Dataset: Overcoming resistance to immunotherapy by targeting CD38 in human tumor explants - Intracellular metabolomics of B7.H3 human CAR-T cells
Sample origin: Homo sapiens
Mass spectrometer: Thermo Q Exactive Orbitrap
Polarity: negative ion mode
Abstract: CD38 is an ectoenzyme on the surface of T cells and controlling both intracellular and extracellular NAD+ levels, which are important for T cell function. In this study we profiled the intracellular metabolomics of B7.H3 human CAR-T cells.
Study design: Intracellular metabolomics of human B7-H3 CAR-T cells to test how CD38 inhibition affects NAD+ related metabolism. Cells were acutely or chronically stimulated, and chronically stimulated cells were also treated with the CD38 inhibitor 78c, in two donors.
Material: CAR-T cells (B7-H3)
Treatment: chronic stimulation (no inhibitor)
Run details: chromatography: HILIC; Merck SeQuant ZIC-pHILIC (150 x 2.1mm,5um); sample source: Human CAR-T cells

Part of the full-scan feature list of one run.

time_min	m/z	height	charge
1.66	133.052	4.0e6	-
1.66	157.052	3.8e6	-
1.66	172.958	3.6e6	-
1.66	159.067	3.4e6	-
1.66	147.067	3.3e6	-
1.66	120.056	3.0e6	-
1.66	83.025	3.0e6	-
1.66	124.051	2.7e6	-
1.66	161.047	2.5e6	-
1.66	232.924	2.3e6	-
1.70	283.264	6.5e7	1
1.70	325.184	2.0e7	1
1.70	279.163	1.2e7	1
1.70	309.174	3.6e6	1
1.70	323.189	2.6e6	1
1.70	353.200	2.2e6	1
1.70	374.244	2.1e6	-
1.72	255.232	1.1e8	1
1.72	311.168	5.4e7	1
1.74	297.152	5.4e7	1
1.74	298.942	3.6e7	1
1.74	265.147	1.9e7	1
1.76	283.110	2.5e6	1
1.79	94.980	1.8e7	-
1.81	239.059	2.3e6	-
1.91	106.041	9.0e6	-
1.91	107.036	5.5e6	-
1.91	172.958	3.1e6	-
1.91	132.056	2.9e6	-
1.93	171.139	4.2e6	1
1.97	157.123	1.8e7	1
1.97	165.041	6.8e6	1
2.01	192.048	6.6e7	1
2.01	333.091	5.6e7	1
2.01	94.980	2.0e7	-
2.01	289.101	1.5e7	1
2.01	667.191	3.6e6	1
2.04	143.107	1.0e7	1
2.08	177.030	2.1e6	1
2.12	94.980	2.0e7	-
2.16	129.092	1.2e7	1
2.16	187.007	4.4e6	1
2.20	153.022	7.4e7	1
2.20	165.067	1.8e7	1
2.20	147.056	3.2e6	1
2.20	297.134	2.4e6	1
2.22	115.076	9.1e6	1
2.22	107.036	7.6e6	-
2.22	106.041	7.0e6	1
2.22	132.056	4.9e6	-
2.22	145.052	3.9e6	-
2.22	121.052	3.0e6	-
2.22	171.067	2.6e6	-
2.22	148.051	2.2e6	-
2.22	109.040	2.2e6	-
2.22	163.062	2.1e6	-
2.24	121.040	3.2e6	-
2.28	407.076	2.1e6	1
2.32	172.957	2.7e6	-
2.33	135.056	8.2e7	1
2.33	150.043	2.3e6	1
2.35	136.059	6.5e6	1
2.35	107.061	2.1e6	-
2.37	151.051	2.0e7	1
2.39	475.110	3.0e6	1
2.41	237.051	8.7e6	1
2.43	121.040	3.8e6	1
2.43	149.035	3.1e6	1
2.45	253.046	3.2e6	1
2.49	115.076	3.3e6	-
2.59	91.022	4.0e6	-
2.61	91.022	4.3e6	-
2.61	171.012	3.0e6	1
2.68	94.980	1.9e7	-
2.70	106.041	4.8e6	-
2.70	107.036	3.5e6	-
2.70	109.040	2.8e6	-
2.84	144.030	2.1e6	1
2.88	139.007	2.1e6	1
2.90	106.041	6.8e6	-
2.90	107.036	4.8e6	-
2.90	172.958	3.2e6	-
2.90	132.057	2.5e6	-
2.90	145.052	2.3e6	-
2.90	232.924	2.1e6	-
2.96	100.040	2.5e6	1
2.99	106.041	7.8e6	-
2.99	107.036	5.6e6	-
2.99	132.056	3.4e6	-
2.99	145.052	3.0e6	-
2.99	121.052	2.3e6	-
3.03	227.019	3.2e6	1
3.11	121.029	1.1e7	1
3.19	353.049	1.2e7	1
3.23	259.045	6.5e6	1
3.29	111.008	1.4e7	1
3.44	193.061	2.4e6	-
3.50	183.066	3.1e6	1
3.58	94.980	2.0e7	-
3.64	106.041	6.7e6	-
3.64	107.036	4.4e6	-
3.64	109.040	4.1e6	1
3.64	145.052	2.3e6	-
3.69	229.035	5.4e6	1
3.73	211.072	5.1e6	1
3.79	129.019	2.4e7	1
3.79	111.008	3.4e6	1
3.79	101.024	3.4e6	1
3.85	106.041	9.1e6	-
3.85	107.036	6.2e6	-
3.85	109.040	4.6e6	-
3.85	132.057	3.1e6	-
3.85	145.052	2.9e6	-
3.85	122.036	2.6e6	-
3.85	148.051	2.5e6	-
3.85	121.052	2.3e6	-
3.85	163.062	2.2e6	-
3.85	134.036	2.1e6	-
3.87	99.009	2.8e6	1
4.00	94.980	2.2e7	-
4.06	169.062	3.2e6	1
4.06	127.003	2.3e6	1
4.08	245.030	2.6e6	1
4.14	153.067	1.9e7	1
4.14	121.040	6.1e6	1
4.14	511.131	5.6e6	1
4.14	183.077	3.1e6	1
4.14	124.059	2.1e6	-
4.24	123.056	2.9e7	-
4.24	255.062	1.3e7	-
4.24	135.056	9.4e6	1
4.26	111.008	3.3e6	1
4.29	147.030	3.0e6	-
4.29	75.009	2.3e6	-
4.35	128.035	3.4e6	-
4.49	94.980	2.2e7	-
4.49	307.112	5.6e6	1
4.55	106.041	1.3e7	-
4.55	107.036	9.5e6	-
4.55	145.052	6.1e6	-
4.55	132.056	5.7e6	-
4.55	109.040	4.9e6	1
4.55	121.052	4.5e6	-
4.55	148.051	4.4e6	-
4.55	122.036	4.2e6	-
4.55	163.062	4.1e6	-
4.55	131.036	3.9e6	-
4.55	172.958	3.4e6	-
4.55	134.036	3.3e6	-
4.55	136.051	3.2e6	-
4.55	118.041	3.1e6	-
4.55	171.067	3.0e6	-
4.55	228.126	3.0e6	1
4.55	133.052	2.7e6	-
4.55	157.052	2.6e6	-
4.55	166.054	2.5e6	1
4.55	175.062	2.5e6	-
4.55	159.067	2.4e6	-
4.55	120.056	2.3e6	-
4.58	543.109	5.6e6	1
4.60	73.029	3.2e6	1
4.64	287.040	1.5e7	-
4.64	243.050	5.1e6	1
4.66	175.024	2.1e7	1
4.66	110.975	3.1e6	-
4.66	399.024	2.3e6	1
4.66	115.003	2.2e6	1
4.68	509.077	3.7e6	1
4.72	129.019	8.2e6	1
4.74	106.041	1.3e7	-
4.74	107.036	1.1e7	-
4.74	109.040	5.4e6	-
4.74	145.052	5.3e6	-
4.74	132.056	4.9e6	-
4.74	121.052	4.3e6	-
4.74	122.036	4.1e6	-
4.74	163.062	3.9e6	-
4.74	148.051	3.7e6	-
4.74	131.036	3.4e6	-
4.74	136.051	3.1e6	-
4.74	134.036	3.0e6	-
4.74	133.052	2.4e6	-
4.74	232.924	2.3e6	-
4.74	175.062	2.2e6	-
4.74	118.041	2.1e6	-
4.74	171.067	2.1e6	-
4.87	94.980	2.1e7	-
4.89	174.099	2.2e7	-
4.89	164.071	8.4e6	1
5.03	106.041	2.6e6	-
5.18	413.083	4.1e6	1
5.26	94.980	2.0e7	-
5.26	91.040	7.0e6	1
5.28	128.035	5.3e6	-
5.28	146.046	3.8e6	-
5.28	229.082	3.3e6	-
5.28	200.056	2.8e6	1
5.28	166.054	2.2e6	-
5.32	259.045	3.8e6	1
5.34	94.980	1.9e7	-
5.34	359.062	3.5e6	1
5.38	171.077	3.1e6	1
5.43	303.052	7.3e6	1
5.43	251.003	3.4e6	1
5.43	302.068	2.3e6	1
5.45	147.030	2.4e7	1
5.45	89.024	9.1e6	-
5.45	245.047	2.9e6	1
5.47	106.041	2.9e6	-
5.47	107.036	2.8e6	-
5.51	137.104	1.6e7	-
5.53	130.087	2.3e7	1
5.55	94.980	1.9e7	-
5.57	89.024	1.3e7	-
5.57	106.041	2.4e6	-
5.57	107.036	2.3e6	-
5.65	305.051	1.3e7	-
5.67	245.030	3.1e6	1
5.69	89.024	1.3e7	-
5.71	94.980	1.7e7	-
5.73	172.958	3.5e6	-
5.74	89.024	1.3e7	-
5.76	94.980	1.8e7	-
5.84	94.980	1.2e7	-
5.98	130.087	1.5e7	1
6.00	137.104	1.1e7	-
6.09	89.024	1.5e7	-
6.09	187.042	1.3e7	1
6.09	186.045	3.4e6	1
6.15	145.014	3.3e6	-
6.29	191.019	3.1e6	1
6.37	154.057	3.1e6	-
6.60	254.015	2.5e6	-
6.74	365.036	5.1e6	1
6.99	128.035	1.5e8	1
6.99	171.077	2.9e6	1
6.99	323.061	2.3e6	1
7.01	173.009	6.8e7	1
7.01	153.067	1.2e7	1
7.01	111.008	6.1e6	1
7.01	273.072	3.3e6	1
7.01	135.056	3.1e6	1
7.03	147.030	2.7e7	1
7.03	165.067	6.8e6	1
7.03	87.009	6.1e6	1
7.03	150.067	4.5e6	1
7.03	152.083	4.2e6	1
7.03	231.050	2.6e6	1
7.03	291.035	2.5e6	1
7.03	109.040	2.3e6	1
7.05	101.024	3.9e6	1
7.05	187.024	3.7e6	1
7.05	119.035	3.1e6	1
7.07	172.025	8.8e6	1
7.07	89.024	2.8e6	-
7.07	335.061	2.2e6	1
7.11	277.056	2.2e6	1
7.13	200.020	8.6e6	1
7.13	175.024	2.2e6	1
7.15	94.980	1.3e7	-
7.15	75.009	5.3e6	1
7.15	159.010	2.1e6	-
7.17	116.071	7.1e6	1
7.18	122.085	9.3e6	-
7.18	275.040	3.4e6	1
7.18	161.009	2.6e6	1
7.20	229.082	4.4e6	1
7.24	86.025	3.0e6	-
7.24	151.026	2.7e6	1
7.26	181.025	5.2e6	1
7.28	115.003	7.0e6	1
7.32	129.019	1.1e7	1
7.32	233.030	9.7e6	1
7.32	294.993	2.5e6	1
7.34	191.019	1.5e7	1
7.34	372.971	2.5e6	1
7.38	120.070	5.0e6	-
7.38	114.056	4.6e6	1
7.49	255.062	6.0e6	1
7.49	245.077	2.5e6	1
7.51	305.051	6.8e6	1
7.55	215.019	2.7e6	-
7.55	275.040	2.6e6	-
7.59	261.061	3.0e7	1
7.59	180.066	5.7e6	1
7.61	190.093	1.2e7	-
7.61	171.030	5.6e6	1
7.61	365.035	2.2e6	1
7.61	217.035	2.1e6	1
7.63	94.980	1.8e7	1
7.65	105.019	6.2e6	1
7.65	375.074	2.9e6	1
7.73	214.035	3.5e6	1
7.84	94.981	1.6e7	-
7.86	172.958	2.1e6	-
8.02	469.100	2.8e6	1
8.04	127.003	5.2e7	1
8.04	170.993	4.1e7	1
8.15	94.980	1.8e7	-
8.17	105.019	7.8e6	1
8.17	327.047	3.1e6	1
8.19	272.088	2.1e6	1
8.31	94.980	1.7e7	-
8.39	181.071	2.3e6	1
8.44	270.945	6.5e6	1
8.44	98.967	3.1e6	-
8.44	269.961	2.4e6	1
8.46	243.050	3.2e6	1
8.46	80.917	2.7e6	-
8.46	78.919	2.4e6	-
8.46	197.808	2.1e6	-
8.48	226.996	2.4e7	1
8.48	202.035	3.1e6	-
8.50	212.056	7.0e6	1
8.52	103.003	4.0e6	-
8.52	331.047	2.5e6	1
8.54	173.009	1.5e8	1
8.54	190.035	3.2e7	1
8.54	130.014	1.8e7	1
8.54	142.998	1.5e7	1
8.54	98.967	6.4e6	-
8.54	129.019	5.7e6	-
8.54	330.918	4.4e6	1
8.54	226.012	4.3e6	1
8.54	217.048	3.7e6	1
8.54	258.920	2.3e6	-
8.54	162.040	2.3e6	-
8.54	124.988	2.2e6	-
8.56	201.051	3.9e7	1
8.56	208.934	1.2e7	-
8.56	210.931	6.2e6	-
8.56	133.014	4.9e6	-
8.56	305.025	4.7e6	1
8.56	198.954	3.2e6	-
8.56	312.908	2.9e6	1
8.56	232.924	2.4e6	-
8.58	185.056	2.9e6	1
8.60	178.072	7.6e6	-
8.60	242.066	6.9e6	1
8.60	94.925	3.4e6	-
8.60	286.911	3.4e6	-
8.62	92.928	4.7e6	-
8.62	316.980	4.4e6	1
8.62	268.017	3.4e6	-
8.62	344.975	2.5e6	-
8.62	215.067	2.3e6	-
8.64	239.003	1.9e7	1
8.64	269.013	1.3e7	-
8.64	238.007	4.8e6	-
8.66	136.033	3.5e7	1
8.66	75.008	5.3e6	-
8.67	103.003	9.5e7	1
8.67	308.066	2.3e7	-
8.67	135.023	5.9e6	-
8.67	338.077	3.0e6	-
8.67	135.037	2.5e6	-
8.69	165.040	5.0e8	1
8.69	279.052	2.0e8	1
8.69	307.047	1.8e8	1
8.69	309.063	8.6e7	1
8.69	335.042	6.6e7	1
8.69	278.056	4.9e7	-
8.69	337.058	4.8e7	1
8.69	306.051	4.6e7	-
8.69	334.046	1.6e7	-
8.69	336.061	1.2e7	-
8.69	339.073	1.1e7	1
8.69	154.998	2.1e6	-
8.69	189.051	2.1e6	-
8.71	135.030	7.6e8	1
8.71	327.056	9.3e6	1
8.71	263.057	7.5e6	1
8.71	75.009	6.8e6	-
8.71	89.024	4.7e6	-
8.71	329.072	4.5e6	-
8.71	147.030	3.8e6	-
8.71	101.024	3.4e6	-
8.71	117.019	3.0e6	-
8.71	299.061	2.9e6	-
8.71	189.040	2.3e6	-
8.73	163.024	4.8e8	1
8.73	96.970	2.6e7	-
8.73	98.967	9.9e6	-
8.73	323.078	5.6e6	1
8.75	266.998	8.2e6	-
8.75	245.077	2.4e6	-
8.79	351.073	4.6e6	1
8.79	189.021	2.1e6	-
8.81	210.931	2.8e6	-
8.83	190.035	8.3e7	1
8.83	88.040	6.3e6	1
8.83	88.004	5.9e6	-
8.83	160.025	5.2e6	-
8.83	219.050	4.6e6	1
8.83	105.019	3.1e6	-
8.83	174.040	2.7e6	-
8.83	71.014	2.5e6	-
8.83	118.051	2.2e6	-
8.87	145.007	2.2e6	-
8.90	145.014	6.1e8	1
